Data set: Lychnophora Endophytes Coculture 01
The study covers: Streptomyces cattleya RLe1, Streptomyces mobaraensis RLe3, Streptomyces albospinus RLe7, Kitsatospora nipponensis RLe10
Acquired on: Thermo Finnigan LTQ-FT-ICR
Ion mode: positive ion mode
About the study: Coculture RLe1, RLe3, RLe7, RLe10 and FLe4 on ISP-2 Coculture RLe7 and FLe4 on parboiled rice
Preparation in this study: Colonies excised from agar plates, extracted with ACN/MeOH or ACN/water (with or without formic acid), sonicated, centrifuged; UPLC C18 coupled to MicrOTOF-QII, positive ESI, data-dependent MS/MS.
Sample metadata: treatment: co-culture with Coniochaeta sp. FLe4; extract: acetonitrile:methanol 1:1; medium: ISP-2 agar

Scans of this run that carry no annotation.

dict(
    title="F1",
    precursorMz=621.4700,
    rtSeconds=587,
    peak_list={519.3354: 10000, 520.3373: 2612, 521.3793: 456, 590.3185: 1511, 591.3285: 254, 601.2356: 309, 602.1171: 535, 603.1008: 317, 604.1732: 377}
)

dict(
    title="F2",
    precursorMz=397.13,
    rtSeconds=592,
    peak_list={203.0105: 4165, 215.0494: 690, 216.2543: 397, 217.0540: 10000, 236.1478: 334, 251.1137: 450, 263.0852: 332, 265.1777: 392, 266.1014: 320, 267.1451: 310, 269.2126: 296, 281.0882: 322, 283.0636: 560, 307.2217: 938, 335.1655: 488, 336.1724: 370, 337.0866: 325, 349.1108: 329, 350.1457: 294, 351.1479: 653, 352.2578: 400, 353.2190: 400, 359.1227: 414, 360.0724: 351, 363.0885: 383, 365.0441: 521, 366.2547: 476, 367.2423: 437, 377.1493: 4036, 378.1736: 2288, 379.1636: 2369, 380.2416: 1561, 381.2817: 723, 386.3169: 905, 387.1178: 461, 387.8759: 350}
)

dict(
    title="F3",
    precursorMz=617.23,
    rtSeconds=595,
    peak_list={305.0734: 627, 313.0927: 978, 319.2479: 386, 401.3120: 231, 407.2210: 311, 434.4755: 723, 435.1178: 1159, 436.0348: 351, 437.0933: 2268, 450.2499: 383, 484.1401: 1804, 485.1192: 587, 486.1299: 436, 500.2243: 227, 501.2062: 434, 519.3210: 10000, 525.5334: 310, 555.4597: 398, 557.1003: 259, 572.2070: 266, 573.1874: 258, 575.3096: 242, 579.1992: 250, 581.2383: 241, 582.2537: 264, 583.2584: 830, 584.2233: 613, 585.3419: 479, 586.7138: 280, 596.6231: 406, 597.2979: 1426, 598.2267: 1068, 599.3403: 3025, 600.1940: 8496, 601.1866: 2854, 602.2028: 416}
)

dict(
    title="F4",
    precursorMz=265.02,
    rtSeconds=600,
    peak_list={116.0963: 327, 122.0503: 225, 139.0123: 325, 150.0261: 385, 151.1108: 270, 174.9535: 205, 200.0697: 399, 204.9512: 10000, 205.9783: 630, 218.9502: 522, 236.9675: 242, 245.0459: 1422, 246.0434: 750, 247.0279: 711, 248.0371: 583, 248.9862: 243, 253.9256: 268, 254.9895: 410, 255.8614: 294}
)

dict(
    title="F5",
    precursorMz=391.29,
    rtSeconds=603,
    peak_list={148.0983: 1111, 148.9919: 5137, 167.0547: 1104, 230.1526: 934, 243.0811: 2372, 244.1042: 1937, 246.1257: 887, 248.0890: 1442, 260.2084: 1443, 260.9796: 2019, 274.1228: 1582, 279.1276: 2769, 281.1212: 3647, 296.9109: 1437, 297.9310: 1447, 299.1070: 1941, 300.3649: 2031, 301.3001: 1453, 331.0171: 1066, 344.3259: 892, 345.1450: 1214, 346.2892: 951, 347.3280: 827, 355.0719: 1781, 356.2283: 1604, 357.1270: 817, 359.1850: 1320, 364.2082: 1107, 368.1666: 1160, 371.1544: 5610, 372.1742: 8833, 373.1453: 10000, 374.1318: 7119, 375.4192: 2281, 377.3563: 1124, 380.0809: 795}
)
